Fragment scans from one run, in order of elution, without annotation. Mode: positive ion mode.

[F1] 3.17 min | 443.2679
Peak;Ion m/z;relative abundance
1;323.226;100
2;443.268;56
3;309.209;40
4;341.237;40
5;383.248;20
6;327.220;15
7;383.280;5
8;359.247;3
9;401.259;3

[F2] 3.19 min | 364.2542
Peak;Ion m/z;relative abundance
1;323.227;100
2;329.295;82
3;347.307;39
4;341.235;35
5;255.259;11
6;327.288;6
7;254.257;5
8;273.266;4
9;253.252;3
10;57.071;3
11;71.090;3
12;364.251;3
13;271.263;3
14;97.099;3
15;328.292;2
16;85.103;2

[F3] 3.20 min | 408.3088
Peak;Ion m/z;relative abundance
1;250.177;100
2;408.313;92
3;221.174;70
4;362.301;36
5;266.171;34
6;307.247;31
7;249.206;20
8;325.258;17
9;178.120;14
10;278.208;14
11;391.334;14
12;149.021;14
13;81.018;14
14;206.152;12
15;192.132;11
16;164.105;11
17;195.122;10
18;367.280;10
19;248.158;8
20;294.201;7
21;94.026;7
22;220.167;6
23;406.293;6
24;236.165;6
25;294.169;5
26;136.071;5
27;322.196;4
28;179.125;4
29;249.173;4
30;248.164;4
31;222.181;4
32;89.058;3
33;343.266;3
34;278.226;3
35;95.035;3
36;81.028;3

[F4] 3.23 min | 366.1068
Peak;Ion m/z;relative abundance
1;88.113;100
2;366.107;64
3;325.236;36
4;325.223;22
5;331.249;20
6;348.298;15
7;343.243;7
8;186.134;7
9;342.235;5
10;204.053;4

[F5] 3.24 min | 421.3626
Peak;Ion m/z;relative abundance
1;421.366;100
2;169.026;6
3;339.207;4
4;326.041;3
5;403.357;3
6;380.230;2
7;112.999;2
8;357.218;1
9;321.144;1
10;309.217;1
11;358.324;1
12;123.119;1
13;184.073;1

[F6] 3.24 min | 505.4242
Peak;Ion m/z;relative abundance
1;505.426;100
2;487.416;12
3;309.210;8
4;445.273;8
5;473.362;6
6;445.370;4
7;325.225;3
8;469.411;3
9;323.225;3
10;385.250;3
11;329.230;2
12;488.320;2
13;445.294;2
14;225.184;2
15;385.273;2
16;361.313;2
17;469.397;2
18;325.243;2
19;324.231;2
20;445.260;1
21;393.296;1
22;173.138;1
23;328.296;1
24;311.202;1
25;310.212;1
26;446.269;1
27;443.274;1
28;433.379;1
29;314.276;1
30;57.073;1

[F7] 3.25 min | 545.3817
Peak;Ion m/z;relative abundance
1;545.383;100
2;527.484;6
3;321.241;3
4;295.227;2
5;433.402;2
6;265.176;2
7;485.254;2
8;485.210;1
9;247.175;1
10;321.278;1
11;273.181;1
12;527.403;1
13;372.254;1
14;207.172;1
15;184.087;1
16;303.226;1
17;501.426;1

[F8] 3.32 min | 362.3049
Peak;Ion m/z;relative abundance
1;362.302;100
2;327.289;42
3;345.299;20
4;253.251;9
5;71.087;3
6;95.086;2
7;57.071;2
8;260.954;2
9;109.101;2
10;85.102;2
11;321.277;1
12;235.241;1
13;83.086;1
14;97.103;1
15;271.263;1

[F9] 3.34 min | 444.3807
Peak;Ion m/z;relative abundance
1;444.379;100
2;59.062;75
3;324.230;8
4;310.213;6
5;342.238;5
6;381.376;4
7;427.375;4
8;328.222;3
9;311.295;3
10;199.173;2
11;325.311;2
12;59.086;2
13;323.224;2
14;409.370;2
15;367.331;2

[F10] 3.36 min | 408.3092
Peak;Ion m/z;relative abundance
1;250.177;100
2;221.174;83
3;408.309;56
4;362.302;37
5;266.172;27
6;81.019;17
7;149.022;12
8;206.150;11
9;220.166;10
10;178.119;9
11;195.122;8
12;164.104;8
13;150.088;7
14;94.026;7
15;391.284;6
16;236.160;6
17;391.343;6
18;294.167;5
19;222.182;5
20;248.162;5
21;192.134;4
22;249.170;4
23;136.073;3
24;122.057;3

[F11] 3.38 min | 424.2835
Peak;Ion m/z;relative abundance
1;323.224;100
2;424.281;73
3;237.148;52
4;341.237;29
5;266.151;16
6;239.151;8
7;407.342;8
8;96.992;5
9;364.217;5
10;383.249;4
11;406.378;4
12;378.275;4
13;222.124;4
14;133.088;4
15;364.250;4
16;89.062;3
17;389.340;3
18;282.149;3
19;252.134;2
20;355.250;2
21;406.318;2
22;310.146;2
23;382.266;2

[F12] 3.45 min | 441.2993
Peak;Ion m/z;relative abundance
1;441.299;100
2;380.953;9
3;423.391;5
4;214.956;4
5;381.307;4
6;184.077;3
7;321.215;1
8;57.073;1
9;188.085;1

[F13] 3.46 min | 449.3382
Peak;Ion m/z;relative abundance
1;59.062;100
2;449.332;87
3;431.352;14
4;431.392;5
5;305.250;2

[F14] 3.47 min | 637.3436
Peak;Ion m/z;relative abundance
1;637.337;100
2;581.244;30
3;581.281;10
4;353.187;9
5;525.179;7
6;525.213;4
7;393.084;3
8;337.022;3
9;297.124;3
10;165.030;2
11;469.116;2
12;241.063;1
13;601.427;1
14;577.345;1

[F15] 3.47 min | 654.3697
Peak;Ion m/z;relative abundance
1;637.308;100
2;637.340;56
3;581.242;25
4;353.189;10
5;525.179;9
6;654.371;7
7;581.279;6
8;393.088;3

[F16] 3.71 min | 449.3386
Peak;Ion m/z;relative abundance
1;449.333;100
2;59.062;94
3;149.024;39
4;431.388;8
5;417.329;7

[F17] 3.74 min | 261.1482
Peak;Ion m/z;relative abundance
1;98.976;100
2;160.001;39
3;141.005;31
4;140.002;29
5;158.995;23
6;160.039;21
7;178.048;16
8;99.979;16
9;159.033;15
10;201.064;12
11;178.010;11
12;200.973;6
13;141.038;5
14;54.986;3

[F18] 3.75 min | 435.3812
Peak;Ion m/z;relative abundance
1;435.381;100
2;417.344;3
3;417.372;3
4;417.404;2
5;184.069;1
6;155.145;1
7;57.073;1
8;107.084;1
9;321.145;1

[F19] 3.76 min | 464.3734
Peak;Ion m/z;relative abundance
1;423.322;100
2;74.098;26
3;447.291;17
4;441.334;13
5;171.139;13
6;446.400;13
7;181.024;6
8;446.374;6
9;431.096;4
10;447.283;3

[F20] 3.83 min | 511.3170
Peak;Ion m/z;relative abundance
1;511.315;100
2;455.257;95
3;227.045;13
4;283.108;12
5;313.118;9
6;315.134;6
7;175.013;5
8;399.190;5
9;257.055;4
10;231.080;4
11;429.241;3
12;184.071;3
13;329.117;3
14;83.050;3
15;494.422;3
16;325.222;3
17;494.379;2
18;259.076;2

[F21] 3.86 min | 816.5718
Peak;Ion m/z;relative abundance
1;816.574;100
2;798.565;15
3;184.072;14
4;676.452;1
5;780.549;1
6;185.074;1
7;716.480;1
8;813.997;1

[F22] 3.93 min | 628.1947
Peak;Ion m/z;relative abundance
1;371.101;100
2;355.070;84
3;628.194;51
4;223.062;25
5;445.121;17
6;281.051;17
7;341.018;16
8;266.998;14
9;429.091;14
10;593.160;7
11;285.009;6
12;297.084;6
13;299.061;5
14;611.167;5
15;241.074;4
16;389.114;3
17;359.031;3
18;225.042;3
19;611.479;3
20;611.326;3

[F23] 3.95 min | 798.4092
Peak;Ion m/z;relative abundance
1;798.414;100
2;780.556;55
3;184.072;19
4;391.285;12
5;149.022;2
6;742.354;2
7;167.031;1

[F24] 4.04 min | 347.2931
Peak;Ion m/z;relative abundance
1;347.294;100
2;286.981;8
3;330.008;6
4;328.997;3
5;220.971;2
6;151.094;2

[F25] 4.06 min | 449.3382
Peak;Ion m/z;relative abundance
1;59.062;100
2;449.342;88

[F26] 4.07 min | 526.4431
Peak;Ion m/z;relative abundance
1;526.435;100
2;88.114;34
3;508.399;28
4;491.444;28
5;327.201;26
6;509.416;18
7;508.367;17
8;509.220;11
9;473.418;8
10;438.441;8
11;137.130;6
12;509.453;6
13;473.437;5
14;413.260;4
15;184.073;3
16;449.392;3

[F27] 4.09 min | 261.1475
Peak;Ion m/z;relative abundance
1;98.975;100
2;160.037;33
3;99.979;26
4;140.002;21
5;158.995;15
6;178.047;13
7;140.959;11
8;159.031;10
9;180.974;6
10;177.039;5
11;135.121;5
12;141.006;5
13;177.006;4
14;159.996;4
15;143.082;4
16;178.004;3
17;220.106;2

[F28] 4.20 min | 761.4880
Peak;Ion m/z;relative abundance
1;761.482;100
2;219.174;90
3;184.072;13
4;701.384;12
5;701.425;10
6;744.445;3

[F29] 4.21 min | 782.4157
Peak;Ion m/z;relative abundance
1;782.422;100
2;184.072;11
3;779.881;2
4;726.380;2
5;599.485;2
6;185.089;1

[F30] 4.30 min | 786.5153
Peak;Ion m/z;relative abundance
1;786.524;100
2;184.072;57
3;768.549;17
4;768.485;7
5;59.062;5
6;617.311;4
7;662.488;3
8;601.520;3
9;701.397;2
10;483.239;2
11;726.204;2
12;726.403;2
13;670.492;2
14;350.170;2
15;185.074;1

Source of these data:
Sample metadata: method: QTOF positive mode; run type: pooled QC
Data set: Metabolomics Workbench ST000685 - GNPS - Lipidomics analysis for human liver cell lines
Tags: Metabolomics Workbench, ST000685, MS analysis
Accession: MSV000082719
